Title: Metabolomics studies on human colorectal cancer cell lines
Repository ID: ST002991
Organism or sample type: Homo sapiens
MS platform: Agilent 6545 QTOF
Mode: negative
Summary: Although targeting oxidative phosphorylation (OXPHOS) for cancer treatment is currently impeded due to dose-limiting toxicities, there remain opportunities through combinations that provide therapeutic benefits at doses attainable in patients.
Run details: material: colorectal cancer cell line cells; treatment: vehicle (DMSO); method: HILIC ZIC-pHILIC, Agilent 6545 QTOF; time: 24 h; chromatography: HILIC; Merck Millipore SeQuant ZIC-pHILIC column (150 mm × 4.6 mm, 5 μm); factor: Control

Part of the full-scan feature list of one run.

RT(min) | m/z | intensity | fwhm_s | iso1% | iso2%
24.70 | 197.974 | 2.2e3 | 8 | - | -
24.72 | 544.847 | 2.1e3 | 6 | - | -
24.72 | 409.924 | 2.1e3 | 9 | - | -
24.74 | 156.945 | 4.1e3 | 14 | - | -
24.74 | 350.882 | 3.2e3 | 4 | - | -
24.75 | 116.982 | 3.0e3 | 10 | - | -
24.75 | 252.998 | 2.6e3 | 7 | - | -
24.78 | 336.899 | 3.4e3 | 28 | - | -
24.78 | 303.543 | 2.6e3 | 13 | - | -
24.78 | 224.020 | 2.2e3 | 49 | - | -
24.79 | 335.039 | 2.5e3 | 14 | - | -
24.79 | 89.000 | 2.2e3 | 43 | - | -
24.80 | 146.039 | 5.4e3 | 111 | - | -
24.80 | 137.987 | 3.0e3 | 39 | - | -
24.80 | 241.964 | 2.8e3 | 388 | - | -
24.82 | 178.907 | 2.5e3 | 24 | - | -
24.83 | 198.968 | 8.1e3 | 12 | - | -
24.83 | 303.546 | 2.1e3 | 10 | - | -
24.84 | 391.093 | 2.4e3 | 76 | - | -
24.87 | 335.046 | 2.6e3 | 4 | - | -
24.88 | 196.921 | 7.1e3 | 7 | - | -
24.88 | 326.052 | 2.7e3 | 11 | - | -
24.88 | 410.898 | 2.3e3 | 17 | - | -
24.90 | 344.063 | 3.3e3 | 67 | - | -
24.90 | 376.858 | 2.4e3 | 70 | - | -
24.90 | 416.112 | 2.2e3 | 32 | - | -
24.91 | 189.047 | 2.2e3 | 22 | - | -
24.92 | 118.931 | 2.4e3 | 3 | - | -
24.92 | 139.000 | 2.2e3 | 35 | - | -
24.93 | 88.988 | 4.2e3 | 70 | - | -
24.93 | 426.078 | 3.0e3 | 72 | - | -
24.93 | 410.902 | 2.6e3 | 16 | - | -
24.95 | 189.031 | 4.1e3 | 67 | - | -
24.96 | 250.966 | 3.2e3 | 128 | - | -
24.97 | 233.039 | 2.5e3 | 46 | - | -
24.98 | 325.538 | 2.1e3 | 66 | - | -
24.99 | 352.098 | 2.4e3 | 13 | - | -
25.00 | 314.885 | 2.3e3 | 68 | - | -
25.00 | 254.919 | 2.1e3 | 57 | - | -
25.03 | 334.543 | 2.3e3 | 27 | - | -
25.04 | 373.083 | 3.1e3 | 18 | - | -
25.05 | 197.965 | 2.5e3 | 5 | - | -
25.07 | 253.018 | 7.2e3 | 32 | - | -
25.07 | 145.113 | 2.3e3 | 15 | - | -
25.08 | 251.031 | 2.2e3 | 34 | - | -
25.09 | 451.078 | 2.2e3 | 35 | - | -
25.09 | 86.011 | 2.1e3 | 42 | - | -
25.10 | 329.092 | 3.6e3 | 84 | - | -
25.12 | 562.882 | 5.1e3 | 9 | 45 | -
25.12 | 466.892 | 3.9e3 | 32 | - | -
25.13 | 145.099 | 3.9e3 | 15 | - | -
25.14 | 174.955 | 3.4e3 | 11 | - | -
25.15 | 302.930 | 2.3e3 | 18 | - | -
25.17 | 388.913 | 8.1e3 | 11 | - | -
25.17 | 120.988 | 4.3e3 | 173 | - | -
25.18 | 335.037 | 2.6e3 | 12 | 41 | -
25.22 | 389.913 | 2.5e3 | 6 | - | -
25.22 | 253.037 | 2.4e3 | 6 | - | -
25.22 | 370.883 | 2.4e3 | 45 | - | -
25.23 | 342.025 | 3.1e3 | 60 | - | -
25.25 | 252.998 | 4.3e3 | 27 | - | -
25.26 | 486.901 | 6.6e3 | 10 | - | -
25.26 | 192.928 | 3.1e3 | 43 | - | -
25.27 | 436.110 | 4.4e3 | 18 | - | -
25.28 | 466.892 | 4.4e3 | 13 | - | -
25.28 | 603.987 | 2.4e3 | 7 | - | -
25.31 | 388.913 | 8.5e3 | 3 | 26 | -
25.31 | 302.928 | 2.2e3 | 11 | - | -
25.34 | 335.038 | 2.5e3 | 30 | - | -
25.35 | 174.958 | 2.7e3 | 5 | - | -
25.40 | 510.902 | 2.7e3 | 18 | - | -
25.42 | 329.924 | 4.3e3 | 141 | - | -
25.42 | 329.946 | 2.2e3 | 51 | - | -
25.43 | 273.886 | 4.9e3 | 39 | - | -
25.43 | 174.960 | 2.3e3 | 5 | - | -
25.44 | 242.979 | 2.6e3 | 31 | - | -
25.45 | 197.961 | 3.2e3 | 5 | - | -
25.45 | 173.973 | 2.2e3 | 55 | - | -
25.48 | 78.978 | 2.6e3 | 17 | - | -
25.49 | 120.972 | 5.4e3 | 141 | - | -
25.49 | 258.940 | 3.9e3 | 37 | - | -
25.52 | 409.924 | 3.4e3 | 5 | - | -
25.60 | 389.914 | 2.6e3 | 32 | - | -
25.61 | 466.892 | 4.6e3 | 8 | - | -
25.62 | 178.908 | 2.1e3 | 31 | - | -
25.64 | 310.935 | 3.5e3 | 25 | - | -
25.66 | 511.875 | 2.5e3 | 30 | - | -
25.66 | 294.993 | 2.4e3 | 32 | - | -
25.69 | 336.898 | 3.3e3 | 39 | - | -
25.69 | 603.986 | 2.3e3 | 3 | - | -
25.74 | 196.907 | 6.6e3 | 41 | - | -
25.76 | 174.960 | 2.5e3 | 11 | - | -
25.76 | 242.979 | 2.3e3 | 5 | - | -
25.79 | 250.947 | 6.1e3 | 160 | - | -
25.81 | 78.978 | 2.3e3 | 19 | - | -
25.83 | 191.036 | 7.2e3 | 154 | - | -
25.83 | 196.922 | 4.0e3 | 7 | - | -
25.86 | 251.031 | 2.4e3 | 40 | - | -
25.87 | 437.088 | 2.3e3 | 58 | - | -
25.87 | 603.986 | 2.2e3 | 6 | - | -
25.89 | 197.959 | 3.7e3 | 72 | - | -
25.90 | 197.972 | 2.3e3 | 7 | - | -
25.92 | 258.920 | 7.2e3 | 5 | - | -
25.92 | 335.037 | 2.4e3 | 5 | - | -
25.95 | 432.898 | 2.5e3 | 74 | - | -
25.95 | 488.876 | 2.4e3 | 70 | - | -
25.96 | 436.110 | 4.9e3 | 14 | 24 | -
25.96 | 509.879 | 2.8e3 | 102 | - | -
25.99 | 238.997 | 2.1e3 | 64 | - | -
26.02 | 603.986 | 2.4e3 | 10 | - | -
26.03 | 336.901 | 3.7e3 | 22 | - | -
26.05 | 232.931 | 7.6e3 | 47 | - | -
26.06 | 197.964 | 3.6e3 | 15 | - | -
26.06 | 242.978 | 2.6e3 | 9 | - | -
26.07 | 344.062 | 3.9e3 | 7 | - | -
26.07 | 666.859 | 2.2e3 | 11 | - | -
26.10 | 640.861 | 2.4e3 | 4 | - | -
26.10 | 197.973 | 2.3e3 | 10 | - | -
26.11 | 232.925 | 6.6e3 | 5 | - | -
26.11 | 232.942 | 4.7e3 | 5 | - | -
26.11 | 426.079 | 3.1e3 | 19 | - | -
26.11 | 434.122 | 2.3e3 | 7 | - | -
26.12 | 111.009 | 2.9e3 | 105 | - | -
26.12 | 670.095 | 2.3e3 | 103 | 50 | -
26.13 | 78.977 | 2.2e3 | 16 | - | -
26.14 | 294.993 | 2.1e3 | 58 | - | -
26.15 | 232.929 | 8.1e3 | 8 | - | -
26.15 | 189.034 | 2.6e3 | 5 | - | -
26.16 | 510.876 | 9.1e3 | 122 | - | -
26.16 | 196.908 | 4.5e3 | 17 | - | -
26.17 | 418.099 | 3.1e3 | 16 | - | -
26.19 | 487.902 | 2.8e3 | 8 | - | -
26.20 | 273.886 | 3.5e3 | 42 | - | -
26.20 | 173.104 | 2.7e3 | 25 | - | -
26.22 | 330.923 | 4.1e3 | 139 | - | -
26.22 | 326.031 | 4.1e3 | 20 | - | -
26.22 | 199.954 | 2.3e3 | 6 | - | -
26.23 | 389.914 | 3.6e3 | 5 | - | -
26.23 | 666.856 | 2.6e3 | 7 | - | -
26.25 | 258.941 | 4.4e3 | 6 | - | -
26.26 | 326.051 | 2.2e3 | 5 | - | -
26.28 | 544.872 | 2.7e3 | 19 | 37 | -
26.28 | 390.912 | 2.5e3 | 6 | - | -
26.28 | 329.946 | 2.1e3 | 35 | - | -
26.29 | 563.882 | 4.5e3 | 9 | - | -
26.29 | 492.864 | 3.6e3 | 65 | - | -
26.29 | 156.945 | 2.1e3 | 26 | - | -
26.32 | 96.978 | 7.8e3 | 97 | - | -
26.32 | 174.956 | 3.4e3 | 66 | - | -
26.34 | 242.979 | 2.2e3 | 24 | - | -
26.38 | 342.047 | 2.4e3 | 29 | - | -
26.39 | 96.960 | 9.3e3 | 96 | - | -
26.39 | 268.993 | 3.0e3 | 34 | - | -
26.40 | 570.842 | 4.3e3 | 111 | - | -
26.40 | 326.052 | 2.2e3 | 9 | - | -
26.41 | 570.868 | 2.3e3 | 5 | - | -
26.42 | 196.908 | 3.5e3 | 9 | - | -
26.42 | 78.979 | 2.4e3 | 7 | - | -
26.42 | 426.104 | 2.3e3 | 4 | - | -
26.43 | 165.037 | 4.2e3 | 129 | - | -
26.45 | 652.085 | 2.7e3 | 109 | - | -
26.46 | 198.969 | 8.7e3 | 11 | - | -
26.46 | 251.034 | 3.5e3 | 7 | - | -
26.46 | 511.876 | 3.2e3 | 103 | - | -
26.46 | 606.862 | 2.3e3 | 112 | - | -
26.46 | 391.116 | 2.2e3 | 41 | - | -
26.48 | 667.830 | 2.7e3 | 107 | - | -
26.49 | 189.032 | 4.3e3 | 57 | - | -
26.49 | 302.930 | 2.5e3 | 59 | - | -
26.50 | 252.998 | 9.1e3 | 135 | - | -
26.50 | 409.902 | 7.9e3 | 180 | - | -
26.50 | 512.874 | 2.6e3 | 89 | - | -
26.52 | 254.019 | 2.2e3 | 29 | - | -
26.54 | 197.974 | 2.3e3 | 12 | - | -
26.54 | 448.865 | 2.1e3 | 38 | - | -
26.55 | 235.009 | 2.2e3 | 7 | - | -
26.57 | 326.036 | 4.2e3 | 9 | 27 | -
26.58 | 589.879 | 2.6e3 | 5 | - | -
26.59 | 545.845 | 2.5e3 | 106 | - | -
26.60 | 232.941 | 6.4e3 | 28 | - | -
26.60 | 634.074 | 2.5e3 | 58 | - | -
26.61 | 178.909 | 2.1e3 | 49 | - | -
26.63 | 268.010 | 3.8e3 | 168 | - | -
26.64 | 563.882 | 5.6e3 | 7 | - | -
26.67 | 325.540 | 2.5e3 | 19 | - | -
26.70 | 634.073 | 2.2e3 | 76 | - | -
26.72 | 242.980 | 2.3e3 | 10 | - | -
26.72 | 302.933 | 2.1e3 | 18 | - | -
26.75 | 326.035 | 4.4e3 | 41 | 30 | -
26.75 | 335.042 | 4.3e3 | 57 | - | -
26.78 | 240.142 | 3.2e3 | 39 | - | -
26.78 | 603.987 | 2.2e3 | 3 | - | -
26.79 | 467.892 | 2.6e3 | 9 | - | -
26.79 | 251.049 | 2.5e3 | 18 | - | -
26.79 | 303.545 | 2.4e3 | 11 | - | -
26.81 | 208.042 | 5.0e3 | 141 | - | -
26.81 | 487.902 | 3.2e3 | 9 | - | -
26.81 | 376.031 | 2.6e3 | 62 | - | -
26.82 | 208.025 | 9.4e3 | 143 | - | -
26.82 | 418.100 | 3.3e3 | 13 | - | -
